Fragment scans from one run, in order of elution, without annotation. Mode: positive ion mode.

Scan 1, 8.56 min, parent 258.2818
85.0993 <10>
89.0591 <12>
120.0888 <13>
131.0084 <13>
146.0950 <9>
149.0065 <5>
157.9623 <8>
163.0791 <8>
167.0244 <12>
201.0089 <7>
207.1360 <12>
214.9948 <12>
217.1576 <7>
223.0514 <21>
223.2220 <10>
229.1513 <8>
235.1217 <12>
237.1572 <14>
256.2624 <8>
258.2798 <100>

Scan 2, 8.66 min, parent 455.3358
85.0289 <3>
109.0989 <4>
115.0394 <7>
126.0205 <4>
136.9343 <3>
173.1282 <3>
175.1091 <6>
198.0538 <5>
205.1273 <4>
209.1206 <4>
212.1494 <5>
216.1852 <3>
250.2273 <3>
257.2470 <4>
262.8982 <4>
273.2227 <3>
280.0543 <3>
303.1503 <3>
327.6858 <5>
337.1664 <3>
344.9731 <3>
346.2213 <3>
363.2952 <4>
365.2479 <3>
381.2174 <3>
385.2022 <3>
403.2739 <3>
410.2950 <3>
411.1771 <3>
418.2994 <3>
445.2810 <3>
452.3655 <5>
452.4016 <5>
453.2938 <8>
453.3899 <7>
455.3358 <100>

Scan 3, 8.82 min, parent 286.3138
83.0911 <8>
85.0996 <7>
99.1165 <7>
118.9184 <8>
127.1029 <5>
153.0944 <13>
202.1009 <6>
215.0318 <12>
223.0000 <9>
239.1212 <6>
241.1403 <12>
244.9672 <9>
256.0992 <6>
284.3282 <13>
286.3149 <100>

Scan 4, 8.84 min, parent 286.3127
85.1012 <9>
86.1028 <7>
107.0867 <11>
175.0472 <11>
213.0728 <6>
231.2141 <9>
233.1344 <9>
242.1821 <7>
242.9970 <9>
244.2891 <5>
259.1005 <17>
259.9310 <10>
261.9632 <4>
268.3140 <8>
286.3123 <100>

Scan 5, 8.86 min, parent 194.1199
89.0593 <6>
109.0676 <7>
118.9999 <5>
135.0493 <14>
139.0765 <7>
149.0105 <20>
161.0951 <8>
194.1197 <100>

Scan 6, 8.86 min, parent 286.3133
85.0988 <6>
91.0283 <5>
112.0296 <10>
123.1158 <8>
167.1510 <5>
188.0870 <9>
202.0982 <9>
207.1444 <6>
212.0181 <9>
225.1142 <9>
234.1217 <4>
257.1898 <7>
265.0627 <6>
273.1369 <12>
273.8793 <6>
284.1942 <6>
284.2909 <10>
284.3295 <7>
286.3137 <100>

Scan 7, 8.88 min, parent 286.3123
131.0056 <8>
141.1666 <8>
146.9978 <4>
153.0052 <5>
155.0882 <5>
161.1441 <9>
164.0825 <7>
166.0980 <7>
169.1961 <6>
170.0549 <10>
214.1503 <5>
231.1069 <3>
258.2429 <7>
282.1600 <4>
284.2971 <6>
286.3123 <100>

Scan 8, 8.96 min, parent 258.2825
80.9465 <10>
91.0522 <9>
99.0669 <8>
118.0615 <8>
131.0046 <11>
149.0143 <8>
155.0508 <11>
166.9818 <12>
167.0388 <7>
171.0818 <7>
179.1821 <10>
184.9925 <15>
188.0042 <11>
199.9224 <7>
200.1327 <12>
201.1612 <10>
209.1208 <9>
215.1829 <6>
223.0352 <8>
234.0740 <8>
239.0110 <8>
243.1209 <6>
258.2816 <100>

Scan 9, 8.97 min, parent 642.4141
122.0643 <21>
123.0611 <12>
131.0887 <13>
142.0947 <11>
147.1172 <19>
158.0510 <14>
161.1365 <52>
176.0988 <18>
177.1354 <11>
179.1076 <10>
193.1210 <11>
220.0385 <59>
221.0436 <18>
228.2437 <10>
232.9724 <12>
238.0470 <42>
244.1637 <10>
245.2443 <10>
247.2376 <10>
256.0594 <22>
274.0710 <100>
288.1400 <12>
299.0724 <10>
369.3571 <11>
370.3513 <25>
423.2323 <12>
483.1624 <12>
501.8100 <12>
521.6431 <12>
547.3581 <11>
606.4080 <12>
624.2445 <10>
639.3395 <12>
639.4301 <10>
640.4580 <10>
642.4156 <92>

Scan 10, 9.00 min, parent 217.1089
81.0651 <6>
95.0876 <6>
107.0838 <7>
111.0799 <8>
112.9932 <5>
121.1015 <9>
124.1214 <6>
131.0072 <13>
133.0997 <7>
140.9904 <6>
143.9766 <8>
149.0141 <28>
151.9441 <7>
164.9835 <7>
167.0288 <14>
185.0305 <6>
185.0550 <8>
194.9916 <7>
197.1238 <30>
206.1294 <50>
206.1652 <4>
206.1849 <5>
206.7970 <4>
217.1064 <100>

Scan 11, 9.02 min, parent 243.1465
81.0627 <12>
85.1011 <10>
93.0216 <14>
93.0737 <13>
94.0756 <15>
112.0310 <92>
113.9458 <8>
114.0581 <14>
114.0977 <11>
121.1036 <15>
122.1048 <13>
128.0059 <10>
131.0068 <100>
149.0159 <46>
164.9673 <14>
165.1634 <20>
167.0298 <26>
170.9968 <14>
174.0714 <12>
178.1379 <5>
179.0269 <12>
193.1624 <9>
197.1216 <38>
199.1132 <16>
203.0369 <14>
205.1071 <7>
206.1269 <37>
221.1237 <34>
222.1264 <19>
223.0546 <20>
224.1311 <15>
224.1470 <18>
230.0422 <18>
243.1464 <49>

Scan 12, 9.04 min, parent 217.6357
75.8941 <9>
78.0371 <5>
79.0570 <5>
81.0695 <18>
95.0577 <6>
98.9787 <5>
107.0926 <7>
111.0819 <5>
112.9921 <14>
131.0034 <82>
149.0141 <67>
167.0253 <28>
170.0659 <7>
173.9943 <6>
175.1486 <23>
177.0098 <5>
185.0369 <5>
195.0156 <4>
197.1217 <71>
199.1180 <5>
203.1829 <4>
206.1237 <100>
207.1700 <5>
215.1368 <17>

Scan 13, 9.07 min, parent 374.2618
119.0857 <9>
128.0629 <9>
131.0012 <37>
131.0796 <9>
149.0158 <38>
154.1312 <9>
161.0924 <8>
161.1351 <12>
165.1564 <8>
167.0274 <22>
171.1370 <8>
197.1231 <36>
203.1052 <9>
203.1241 <8>
203.1437 <11>
206.1283 <10>
209.1273 <9>
221.1891 <17>
245.0974 <10>
248.1506 <14>
264.2442 <11>
266.1795 <8>
268.3127 <10>
317.2120 <8>
319.1989 <18>
337.1474 <11>
337.2026 <56>
337.2699 <11>
338.2167 <18>
340.2195 <10>
342.2041 <9>
355.2126 <29>
355.2663 <8>
356.3114 <8>
359.2520 <8>
374.2615 <100>

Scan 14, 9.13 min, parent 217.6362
81.0698 <8>
91.0536 <9>
95.0866 <6>
119.0815 <9>
123.1242 <10>
131.0043 <42>
149.0132 <53>
150.0131 <6>
155.9990 <6>
161.1347 <7>
165.1023 <9>
167.0246 <47>
170.0121 <7>
171.0351 <10>
174.1094 <12>
175.1443 <10>
177.0983 <8>
177.1684 <8>
183.1112 <10>
184.1176 <10>
192.1200 <33>
194.8111 <11>
195.1293 <20>
196.0799 <9>
197.1274 <22>
199.1233 <15>
206.1267 <100>
207.1199 <5>
215.1305 <16>

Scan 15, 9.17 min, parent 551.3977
131.0068 <6>
197.1198 <7>
319.1992 <5>
337.2069 <21>
374.2628 <100>
374.7635 <37>
375.2633 <7>
393.2361 <6>
548.4122 <4>
551.3993 <10>

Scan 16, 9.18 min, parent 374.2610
81.0695 <6>
96.0907 <4>
105.0466 <3>
109.1010 <4>
112.0270 <3>
113.0992 <3>
121.0358 <6>
131.0030 <7>
137.1363 <4>
139.8419 <3>
147.1185 <4>
149.0142 <10>
159.1185 <3>
161.1338 <4>
167.0248 <16>
173.1345 <3>
181.1872 <3>
197.1273 <6>
203.1753 <5>
223.0513 <3>
243.1477 <3>
245.2353 <3>
263.2426 <7>
264.2420 <5>
265.2431 <4>
301.2116 <3>
319.2006 <15>
337.2046 <24>
337.2755 <8>
338.2122 <13>
341.2039 <5>
343.2409 <4>
355.2162 <6>
355.2614 <5>
356.2647 <3>
374.2606 <100>

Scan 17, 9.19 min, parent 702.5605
184.0774 <19>
348.2896 <100>
349.2918 <16>
377.2689 <43>
378.2713 <9>

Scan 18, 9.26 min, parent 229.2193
83.0938 <13>
89.0604 <9>
96.0868 <9>
97.0646 <7>
101.0626 <12>
117.0899 <7>
121.0888 <11>
130.9982 <9>
149.0123 <10>
167.0228 <12>
172.0735 <11>
173.1567 <13>
181.9782 <9>
182.1191 <15>
187.1735 <15>
191.1830 <12>
192.9913 <7>
209.1215 <23>
217.1244 <10>
218.1242 <13>
223.0517 <9>
229.2193 <100>

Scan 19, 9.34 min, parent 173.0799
105.0553 <8>
126.0924 <7>
128.1085 <12>
130.0622 <10>
131.9953 <7>
167.0236 <6>
173.0775 <100>

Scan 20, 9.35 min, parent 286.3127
85.0990 <5>
110.0715 <5>
153.0931 <4>
211.0921 <5>
231.1842 <8>
239.1377 <6>
242.1182 <6>
256.1123 <4>
257.2496 <4>
262.1640 <5>
262.1896 <6>
268.3017 <5>
273.1076 <4>
282.1549 <6>
284.3428 <4>
286.3142 <100>

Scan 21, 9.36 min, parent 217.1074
79.0559 <15>
81.0683 <11>
109.1018 <10>
112.9927 <9>
115.9902 <13>
116.9861 <9>
119.0066 <13>
123.1137 <8>
130.0785 <9>
131.0017 <14>
132.0026 <7>
133.9331 <13>
149.0139 <22>
152.8967 <11>
163.1462 <9>
167.0235 <9>
176.1548 <6>
206.2497 <5>
217.1046 <100>

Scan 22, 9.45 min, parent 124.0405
80.0352 <3>
80.0470 <3>
106.0275 <2>
114.0152 <3>
124.0409 <100>

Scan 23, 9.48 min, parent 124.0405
84.9589 <3>
108.8728 <2>
124.0408 <100>

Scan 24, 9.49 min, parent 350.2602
81.0703 <6>
91.0480 <10>
95.0843 <9>
111.1217 <6>
112.0286 <32>
138.0363 <7>
149.0165 <22>
151.0913 <10>
167.0251 <12>
169.0142 <17>
169.0710 <7>
174.9902 <8>
209.1087 <8>
223.0502 <24>
224.0548 <12>
231.1380 <13>
239.2390 <6>
241.1560 <9>
249.2245 <9>
259.0903 <8>
270.1785 <7>
312.1937 <7>
313.2133 <10>
313.2729 <7>
314.2072 <15>
314.2760 <10>
317.2327 <6>
318.6717 <10>
329.1602 <25>
331.2216 <29>
331.2852 <11>
333.2766 <6>
334.2300 <9>
348.2582 <16>
348.3144 <9>
350.2653 <100>

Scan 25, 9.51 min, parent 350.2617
95.0877 <14>
112.0314 <63>
121.0349 <19>
121.0994 <10>
131.0010 <9>
149.0132 <12>
167.0244 <7>
189.0911 <5>
203.0194 <11>
203.0560 <7>
209.0854 <9>
216.1679 <9>
223.0578 <8>
225.0582 <13>
273.0903 <14>
275.2342 <8>
293.1552 <7>
311.1867 <9>
312.2352 <13>
313.2109 <32>
313.2806 <8>
322.2681 <6>
327.1625 <24>
329.1606 <16>
330.1805 <7>
330.8917 <11>
331.3036 <9>
333.2939 <5>
348.2549 <11>
350.2611 <100>

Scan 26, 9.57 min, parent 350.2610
81.0692 <4>
83.0728 <5>
85.1017 <5>
96.0894 <7>
112.0293 <18>
121.0300 <9>
123.1195 <9>
131.0027 <17>
140.9895 <5>
148.9889 <6>
149.0105 <15>
167.0239 <14>
173.1361 <7>
176.0668 <4>
184.0827 <6>
212.1329 <6>
223.0508 <17>
224.0674 <6>
227.2102 <5>
231.1452 <16>
233.0069 <4>
239.2435 <9>
263.7043 <6>
295.1970 <4>
308.1555 <4>
311.1575 <4>
313.2072 <9>
313.2760 <23>
314.2676 <6>
328.2449 <6>
329.1731 <10>
331.2209 <17>
332.2249 <4>
343.2968 <5>
348.2961 <4>
350.2625 <100>

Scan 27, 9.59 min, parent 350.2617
75.0418 <3>
81.0697 <4>
83.0874 <2>
85.1038 <3>
95.0859 <3>
112.0295 <4>
123.1212 <4>
131.0010 <17>
139.1184 <3>
149.0154 <6>
165.1605 <4>
167.0233 <5>
195.0611 <2>
223.0471 <12>
231.1444 <10>
232.1514 <4>
239.2458 <5>
240.2371 <5>
251.1730 <3>
257.2588 <2>
264.2737 <4>
290.9471 <3>
295.1924 <4>
313.1416 <2>
313.2211 <8>
313.2783 <5>
314.2067 <3>
331.2206 <26>
331.2895 <6>
332.2187 <3>
336.1246 <3>
348.2627 <4>
348.4161 <3>
350.2599 <100>

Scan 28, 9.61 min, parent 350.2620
83.0892 <3>
84.0911 <3>
95.0856 <4>
100.9925 <4>
112.0315 <9>
136.0352 <4>
149.0139 <10>
181.1255 <3>
187.1516 <4>
197.0506 <4>
199.0040 <3>
199.1736 <3>
207.9909 <5>
213.1383 <4>
223.0536 <17>
231.1445 <16>
239.2344 <7>
240.1570 <3>
284.1208 <3>
295.1928 <7>
296.2075 <3>
308.0401 <4>
313.2061 <23>
313.2744 <7>
314.2134 <8>
314.2817 <5>
331.2185 <41>
331.2787 <4>
332.2206 <5>
333.2253 <6>
335.2145 <4>
348.3562 <5>
350.2599 <100>

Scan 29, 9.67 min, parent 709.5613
353.2675 <100>
354.2703 <22>
363.7732 <4>
379.2842 <95>
380.2852 <23>
381.2889 <4>

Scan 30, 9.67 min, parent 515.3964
85.1002 <4>
142.0271 <100>
223.0522 <9>
231.1487 <10>
331.2171 <11>
350.2602 <52>
350.7624 <17>
351.2682 <8>
352.2625 <5>
512.3953 <7>
513.3569 <25>

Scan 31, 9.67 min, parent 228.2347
131.0005 <7>
161.0576 <9>
162.0482 <4>
166.9884 <4>
167.0267 <4>
168.9846 <4>
169.9921 <4>
210.1276 <10>
212.1364 <5>
228.2358 <100>

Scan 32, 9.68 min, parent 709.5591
353.2696 <100>
354.2718 <20>
355.2732 <4>
363.2705 <6>
379.2832 <88>
380.2877 <17>

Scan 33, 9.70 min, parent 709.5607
353.2691 <100>
354.2731 <22>
363.2672 <5>
379.2842 <85>
380.2880 <19>

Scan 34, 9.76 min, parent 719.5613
112.0293 <22>
149.0132 <10>
155.0031 <11>
184.0763 <100>
186.0985 <10>
223.0489 <10>
244.1489 <15>
265.2592 <15>
321.2110 <10>
339.2233 <31>
360.1638 <15>
361.1718 <31>
361.2662 <21>
363.1503 <22>
363.2686 <35>
363.7691 <41>
363.8076 <10>
367.2023 <18>
376.2762 <63>
376.7796 <48>
377.2766 <12>
379.2760 <9>
390.2731 <11>
541.4108 <49>
541.9169 <41>
542.4514 <9>
542.9164 <18>
545.4216 <10>
551.4933 <12>
554.9305 <10>
577.4211 <9>
716.4539 <12>
716.5302 <18>
716.5811 <8>
717.4797 <14>
717.5508 <14>

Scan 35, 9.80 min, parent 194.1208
133.0849 <8>
135.0458 <15>
136.0510 <10>
136.0868 <10>
137.0514 <7>
152.1203 <5>
164.0800 <8>
189.0488 <8>
194.1189 <100>

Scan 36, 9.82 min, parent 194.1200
135.0475 <28>
152.0821 <6>
154.0881 <8>
168.1173 <10>
171.9628 <6>
194.1201 <100>

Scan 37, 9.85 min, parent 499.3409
81.0748 <1>
104.1065 <1>
140.0689 <7>
140.9609 <1>
141.0736 <1>
164.0416 <1>
221.1597 <1>
233.0342 <1>
235.1805 <1>
250.1700 <1>
260.0753 <1>
269.1072 <1>
276.0939 <1>
285.2200 <1>
307.1874 <1>
311.2959 <1>
329.2996 <1>
338.2534 <1>
338.8676 <1>
358.7297 <1>
379.2880 <1>
394.7534 <1>
441.2207 <2>
467.3946 <1>
478.4094 <1>
483.3842 <1>
496.3435 <1>
496.8597 <1>
497.0439 <1>
497.2133 <1>
497.2787 <12>
497.3300 <1>
497.3765 <1>
497.4256 <2>
497.6988 <1>
499.3405 <100>

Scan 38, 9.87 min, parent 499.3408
95.0848 <1>
97.1045 <1>
121.0803 <1>
140.0711 <12>
141.0753 <3>
147.1182 <1>
157.1038 <1>
164.1212 <1>
170.9888 <1>
175.1181 <1>
184.0781 <1>
195.1182 <1>
211.0569 <1>
219.1691 <1>
221.0804 <1>
241.1667 <1>
251.2067 <1>
300.1372 <1>
339.2039 <1>
341.2378 <1>
374.1517 <1>
376.2751 <1>
383.3314 <1>
425.4522 <1>
426.3087 <1>
443.3928 <1>
450.4276 <1>
481.3303 <4>
481.8191 <1>
483.3678 <1>
485.0587 <1>
496.3333 <1>
496.4218 <3>
497.2852 <11>
497.3549 <6>
499.3405 <100>

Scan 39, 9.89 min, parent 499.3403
106.0623 <2>
109.0999 <3>
114.0624 <2>
125.0616 <2>
134.1070 <1>
137.0947 <1>
140.0687 <14>
141.0763 <1>
142.0744 <1>
161.1383 <2>
194.9836 <1>
195.1345 <1>
234.9829 <1>
236.1299 <2>
283.1806 <1>
293.2550 <1>
309.1209 <1>
317.0364 <1>
320.0397 <2>
339.2208 <1>
343.3418 <2>
345.2166 <2>
345.2851 <2>
357.2096 <1>
415.2180 <2>
432.4952 <2>
434.2111 <1>
442.2154 <2>
453.3202 <2>
462.3874 <2>
495.5757 <2>
496.3468 <2>
496.4229 <6>
497.2733 <9>
497.3514 <5>
499.3405 <100>

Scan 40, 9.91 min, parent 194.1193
83.0815 <5>
135.0447 <14>
136.0564 <3>
137.9651 <4>
172.9806 <5>
181.1093 <14>
194.1207 <100>

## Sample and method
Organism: Mus musculus
Acquired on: maXis
Preparation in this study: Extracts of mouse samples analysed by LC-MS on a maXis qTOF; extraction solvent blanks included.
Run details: genotype: Cd8a knockout; model: MUP-uPA
Title: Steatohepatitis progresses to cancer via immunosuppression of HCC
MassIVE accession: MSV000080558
